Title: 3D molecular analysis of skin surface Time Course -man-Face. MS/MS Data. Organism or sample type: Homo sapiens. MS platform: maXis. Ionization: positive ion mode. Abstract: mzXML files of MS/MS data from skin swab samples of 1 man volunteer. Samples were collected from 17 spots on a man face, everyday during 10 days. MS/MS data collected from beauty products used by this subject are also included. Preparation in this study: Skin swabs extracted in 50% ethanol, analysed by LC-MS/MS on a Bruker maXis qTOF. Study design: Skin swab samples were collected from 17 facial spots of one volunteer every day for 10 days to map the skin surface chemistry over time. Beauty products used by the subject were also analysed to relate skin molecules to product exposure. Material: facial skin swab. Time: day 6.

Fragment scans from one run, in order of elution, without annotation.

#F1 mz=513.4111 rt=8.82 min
513.4117|1.00;
511.3481|0.06;
164.0395|0.05;
243.9398|0.05;
381.3108|0.05;
226.9508|0.05;
453.1272|0.04;
482.2895|0.04;
511.3841|0.04;
237.2501|0.04;
341.2713|0.04;
474.3023|0.04;
456.8717|0.04;
112.0871|0.04;
294.9420|0.03;
449.3054|0.03;
142.9375|0.03;
443.3431|0.03

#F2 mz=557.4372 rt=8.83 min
557.4395|1.00;
555.5021|0.23;
554.3900|0.21;
555.3929|0.12;
553.8763|0.11;
325.2673|0.10;
271.2712|0.09;
281.2646|0.08;
291.2145|0.08;
554.0087|0.08;
555.3763|0.08;
473.2495|0.08;
223.2210|0.07;
113.0817|0.07;
493.8799|0.07;
331.7279|0.07;
504.0338|0.07;
554.8757|0.07

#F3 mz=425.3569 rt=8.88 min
425.3608|1.00;
385.1726|0.21;
278.9965|0.19;
423.2479|0.19;
271.2356|0.17;
229.2376|0.14;
356.8475|0.14;
423.3297|0.14;
357.2725|0.13;
382.2486|0.12;
258.8299|0.09;
420.9948|0.09

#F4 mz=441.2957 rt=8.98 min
441.3010|1.00;
406.2125|0.31;
214.2466|0.25;
267.2216|0.20;
371.2691|0.20;
375.0600|0.19;
438.4749|0.19;
372.1671|0.18;
226.9655|0.18;
302.2260|0.17;
439.5044|0.14;
184.8931|0.10;
439.2749|0.08;
395.1652|0.06

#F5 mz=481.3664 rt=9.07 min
481.3632|1.00;
365.2824|0.61;
423.3196|0.31;
441.2998|0.28;
407.2911|0.27;
479.3517|0.24;
210.9988|0.21;
162.9526|0.19;
217.1254|0.19;
347.2642|0.19;
368.0390|0.18;
479.2776|0.17;
307.7939|0.16;
244.9103|0.14;
329.2490|0.14;
379.3114|0.14;
424.3334|0.14;
407.3022|0.13

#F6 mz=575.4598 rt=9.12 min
575.4627|1.00;
164.9184|0.19;
506.4529|0.13;
160.8859|0.11;
539.1874|0.10;
545.3237|0.10;
572.3469|0.10;
572.4327|0.09;
237.2158|0.09;
325.2127|0.09;
318.1663|0.09;
242.9207|0.08;
441.2910|0.08;
529.3153|0.08;
317.1712|0.08;
474.4485|0.08;
393.8993|0.08;
473.3264|0.08

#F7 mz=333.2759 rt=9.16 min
331.2352|1.00;
124.8952|0.92;
192.1012|0.86;
331.2026|0.80;
226.9505|0.62;
280.7742|0.56;
322.8955|0.24;
219.2483|0.12

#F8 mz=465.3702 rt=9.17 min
465.3697|1.00;
463.3465|0.15;
213.1410|0.13;
109.1024|0.12;
463.2452|0.11;
463.2881|0.10;
425.3381|0.09;
208.0950|0.09;
227.9531|0.09;
192.0213|0.08;
432.9118|0.08;
440.3352|0.08;
427.1913|0.08;
463.3995|0.08;
214.2525|0.07;
310.2786|0.07

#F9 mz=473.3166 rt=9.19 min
473.3159|1.00;
471.4291|0.15;
471.3486|0.14;
130.9932|0.13;
436.2261|0.12;
471.3782|0.12;
267.1191|0.12;
382.1541|0.12;
405.3340|0.11;
416.4728|0.11;
149.0039|0.11;
203.0583|0.11;
268.9713|0.11;
150.0078|0.10;
146.9797|0.10;
152.0044|0.10;
201.0663|0.10;
200.0605|0.10

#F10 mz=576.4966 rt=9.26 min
576.4974|1.00;
574.4614|0.21;
573.3788|0.21;
574.5007|0.18;
551.8285|0.15;
574.8739|0.15;
573.7068|0.14;
574.4158|0.14;
226.9507|0.13;
573.2254|0.12;
241.2122|0.10;
440.3481|0.10;
554.6982|0.10;
573.4481|0.10;
346.1607|0.09;
427.4180|0.09;
558.5204|0.09;
205.8532|0.09

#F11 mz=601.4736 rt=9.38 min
601.4824|1.00;
403.3015|0.23;
396.2104|0.23;
397.4553|0.21;
534.3010|0.21;
566.9472|0.21;
532.4501|0.20;
598.8896|0.20;
303.1955|0.20;
109.0940|0.19;
179.0164|0.19;
599.3615|0.19;
599.5864|0.19;
158.9683|0.18;
498.8850|0.18;
302.1498|0.18;
332.2428|0.18;
362.9189|0.18

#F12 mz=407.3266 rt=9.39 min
407.3268|1.00;
347.9034|0.23;
152.0837|0.19;
378.8862|0.18;
360.3299|0.17;
405.3435|0.17;
271.1700|0.15;
295.2741|0.15;
368.3647|0.15;
359.3143|0.14;
228.9973|0.14;
341.1725|0.13;
201.0415|0.13;
391.1720|0.13;
198.7622|0.13;
291.8368|0.13;
343.1421|0.13;
271.9768|0.12

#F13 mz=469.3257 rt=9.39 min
469.3263|1.00;
466.3732|0.30;
90.9778|0.22;
265.9612|0.21;
466.5544|0.21;
467.1436|0.20;
466.1633|0.19;
200.0719|0.18;
201.1290|0.18;
466.4254|0.17;
291.2285|0.15;
467.5523|0.14;
447.8096|0.13;
467.4017|0.13;
467.3673|0.12;
243.9526|0.11;
459.7227|0.11;
467.3329|0.09

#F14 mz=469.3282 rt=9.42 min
469.3216|1.00;
467.3795|0.27;
467.3051|0.26;
466.3737|0.23;
264.9366|0.20;
427.3565|0.18;
467.3459|0.18;
463.0746|0.18;
450.2432|0.17;
228.0045|0.17;
421.0152|0.17;
459.9790|0.17;
401.4777|0.16;
421.2848|0.16;
401.2146|0.12;
453.8612|0.11;
467.0061|0.10;
97.9917|0.06

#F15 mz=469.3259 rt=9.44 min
469.3291|1.00;
466.3683|0.15;
167.0224|0.15;
310.7374|0.13;
435.5197|0.13;
467.2798|0.13;
467.3723|0.12;
157.0742|0.11;
427.3510|0.11;
466.8038|0.11;
128.9556|0.10;
106.1434|0.09;
237.2099|0.09;
384.4725|0.09;
467.5380|0.09;
265.9571|0.09;
213.2365|0.08;
374.9245|0.08

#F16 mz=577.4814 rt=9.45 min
577.4771|1.00;
574.4483|0.50;
575.4554|0.42;
279.2550|0.37;
352.9283|0.34;
315.2444|0.33;
575.6996|0.31;
375.8886|0.30;
362.9166|0.29;
539.3358|0.27;
348.3517|0.24;
574.3962|0.24;
575.3671|0.24;
454.0675|0.23;
525.9966|0.23;
573.4526|0.23;
437.8654|0.22;
469.3022|0.22

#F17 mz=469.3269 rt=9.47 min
469.3284|1.00;
422.4397|0.24;
466.5137|0.21;
466.3685|0.20;
466.7459|0.19;
275.1094|0.18;
450.3889|0.17;
357.1806|0.17;
467.3136|0.17;
467.3954|0.17;
396.1855|0.16;
268.2989|0.15;
349.1281|0.11;
377.1123|0.06;
213.7626|0.03

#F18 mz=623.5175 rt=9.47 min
623.5123|1.00;
620.5146|0.47;
111.9477|0.40;
621.5204|0.35;
325.2090|0.32;
620.7535|0.32;
164.9478|0.30;
311.3002|0.30;
620.3919|0.30;
340.3517|0.28;
420.8637|0.27;
553.3702|0.27;
555.3806|0.27;
420.8931|0.25;
294.9378|0.25;
345.2231|0.24;
253.0719|0.23;
299.2637|0.23

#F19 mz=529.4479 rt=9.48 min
294.9446|1.00;
527.4775|0.78;
285.2701|0.76;
414.3628|0.70;
226.9468|0.64;
362.9235|0.61;
519.5160|0.57;
526.5250|0.55;
527.3990|0.53;
346.4186|0.50;
518.4777|0.50;
527.2565|0.50;
239.9795|0.47;
463.3766|0.47;
495.3214|0.47;
271.1590|0.46;
429.3194|0.45;
527.4393|0.45

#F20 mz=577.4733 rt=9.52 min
577.4756|1.00;
575.4785|0.31;
575.4341|0.21;
269.2454|0.13;
229.1170|0.13;
575.4031|0.12;
554.7621|0.12;
575.5217|0.11;
318.2090|0.11;
420.3075|0.11;
305.2188|0.11;
325.2811|0.09;
430.9048|0.09;
432.3562|0.09;
164.9224|0.09;
237.1301|0.09;
299.3122|0.08;
213.9346|0.08

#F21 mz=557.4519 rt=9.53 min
555.5016|1.00;
557.4516|0.80;
262.1988|0.33;
539.8488|0.30;
519.5211|0.27;
420.8935|0.27;
359.2829|0.26;
240.9241|0.25;
555.4336|0.25;
433.3583|0.24;
555.2826|0.23;
537.4883|0.23;
522.1146|0.22;
554.4622|0.22;
158.9630|0.20;
537.3361|0.20;
555.3530|0.20;
104.1048|0.20

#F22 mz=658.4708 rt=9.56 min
214.1546|1.00;
589.4711|0.46;
243.1773|0.42;
590.5173|0.42;
591.5029|0.42;
643.2248|0.39;
655.5379|0.33;
475.3388|0.29;
591.4698|0.29;
185.1366|0.28;
655.5798|0.28;
298.9169|0.25;
302.2121|0.25;
656.6861|0.25;
655.4450|0.24;
231.2006|0.24;
273.2021|0.24;
272.7023|0.23

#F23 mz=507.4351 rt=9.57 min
507.4335|1.00;
237.2133|0.25;
461.4819|0.24;
437.2314|0.24;
505.3573|0.23;
437.1958|0.22;
439.1374|0.21;
239.2408|0.20;
422.2037|0.20;
430.9263|0.19;
469.3459|0.19;
504.3556|0.19;
504.4417|0.19;
362.9219|0.18;
463.8107|0.15;
468.8651|0.15;
218.9684|0.14;
226.9415|0.13

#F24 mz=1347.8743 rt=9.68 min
685.4333|1.00;
686.4388|0.33;
687.4305|0.21;
687.4686|0.20;
362.9352|0.17;
430.9046|0.15;
685.3243|0.14;
226.9523|0.10;
566.8699|0.10;
1318.2529|0.10;
526.0071|0.09;
941.3064|0.09;
770.8650|0.09;
687.0135|0.08;
940.8179|0.08;
685.5518|0.08;
805.5798|0.07;
1076.4584|0.07

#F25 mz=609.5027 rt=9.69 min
607.4956|1.00;
589.3964|0.90;
590.4038|0.75;
590.0875|0.73;
607.4686|0.70;
307.2641|0.61;
585.0460|0.58;
607.8662|0.54;
607.3805|0.53;
286.1627|0.51;
310.3089|0.49;
606.3995|0.48;
362.9261|0.47;
588.5704|0.47;
607.4149|0.45;
607.9030|0.43;
589.7443|0.41;
606.9056|0.41

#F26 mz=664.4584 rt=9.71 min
226.9500|1.00;
661.4301|0.58;
319.2148|0.46;
249.8878|0.45;
607.4137|0.45;
486.1080|0.44;
638.3775|0.44;
662.4553|0.44;
234.9258|0.43;
310.3098|0.43;
362.9129|0.42;
601.4944|0.41;
496.2442|0.40;
661.5960|0.40;
615.4157|0.39;
440.2208|0.38;
619.7286|0.38;
439.2097|0.37

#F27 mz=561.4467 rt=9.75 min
561.4448|1.00;
281.2963|0.37;
559.4396|0.27;
529.3300|0.24;
537.0231|0.24;
487.3727|0.23;
515.4018|0.22;
241.2242|0.20;
226.9524|0.20;
478.9644|0.20;
380.2426|0.19;
282.2762|0.18;
283.2908|0.17;
456.8118|0.17;
442.6558|0.17;
299.1990|0.17;
424.1359|0.16;
359.1815|0.14

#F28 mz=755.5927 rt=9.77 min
755.5988|1.00;
685.4211|0.43;
753.6011|0.41;
661.0081|0.34;
284.8542|0.27;
421.1330|0.27;
739.2825|0.27;
751.7377|0.26;
697.4438|0.25;
158.9633|0.24;
499.3753|0.24;
753.8128|0.24;
139.0782|0.23;
255.0745|0.23;
510.2865|0.23;
752.2781|0.22;
371.2231|0.22;
435.1674|0.22

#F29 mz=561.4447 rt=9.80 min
561.4450|1.00;
559.4800|0.73;
559.3808|0.51;
558.4592|0.44;
282.2779|0.42;
559.5212|0.32;
281.3013|0.31;
422.8833|0.30;
558.4900|0.29;
439.8053|0.26;
473.3194|0.25;
227.9503|0.25;
424.1776|0.25;
558.4075|0.24;
559.8852|0.24;
524.3514|0.23;
133.1045|0.23;
520.2986|0.22

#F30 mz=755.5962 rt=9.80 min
755.5988|1.00;
753.5920|0.36;
753.4951|0.23;
270.9700|0.13;
129.9932|0.12;
498.9062|0.12;
527.3865|0.12;
235.1276|0.11;
226.9552|0.11;
369.2398|0.11;
686.4607|0.11;
752.5921|0.11;
217.0731|0.11;
618.5157|0.11;
675.4089|0.11;
402.8504|0.11;
435.3962|0.10;
686.3981|0.10

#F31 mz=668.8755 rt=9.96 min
566.8894|1.00;
226.9472|0.98;
430.9116|0.62;
666.8033|0.41;
158.9597|0.40;
634.8779|0.40;
498.8846|0.35;
161.0379|0.33;
362.9265|0.33;
322.8456|0.32;
624.3907|0.28;
465.2094|0.27;
187.0972|0.26;
299.2028|0.25;
259.1586|0.24;
378.8936|0.23;
449.1960|0.23;
608.5188|0.23

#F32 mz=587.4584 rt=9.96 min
587.4633|1.00;
585.5582|0.33;
226.9504|0.26;
585.4438|0.25;
362.9260|0.24;
557.8571|0.22;
240.1315|0.20;
521.4067|0.20;
584.2951|0.20;
585.5057|0.20;
264.0850|0.19;
584.5324|0.19;
352.1779|0.19;
217.0760|0.18;
435.1594|0.18;
249.9165|0.17;
568.2753|0.17;
200.9624|0.17

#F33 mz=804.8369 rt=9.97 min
226.9532|1.00;
430.9058|0.78;
634.8800|0.46;
362.9328|0.40;
770.8605|0.36;
566.8859|0.36;
782.0229|0.36;
498.9016|0.32;
272.1900|0.31;
421.8687|0.30;
191.0022|0.29;
227.9592|0.29;
801.8273|0.29;
802.9435|0.27;
499.8872|0.27;
764.1214|0.27;
803.2312|0.25;
107.9600|0.25

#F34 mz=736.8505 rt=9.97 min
226.9548|1.00;
362.9354|0.85;
634.8765|0.48;
702.8807|0.33;
430.9193|0.31;
703.9666|0.24;
294.9467|0.23;
735.2946|0.23;
353.4003|0.22;
568.8923|0.22;
698.9852|0.22;
700.4698|0.22;
703.8580|0.22;
233.2240|0.21;
314.9024|0.20;
395.2486|0.20;
698.7642|0.20;
411.7714|0.20
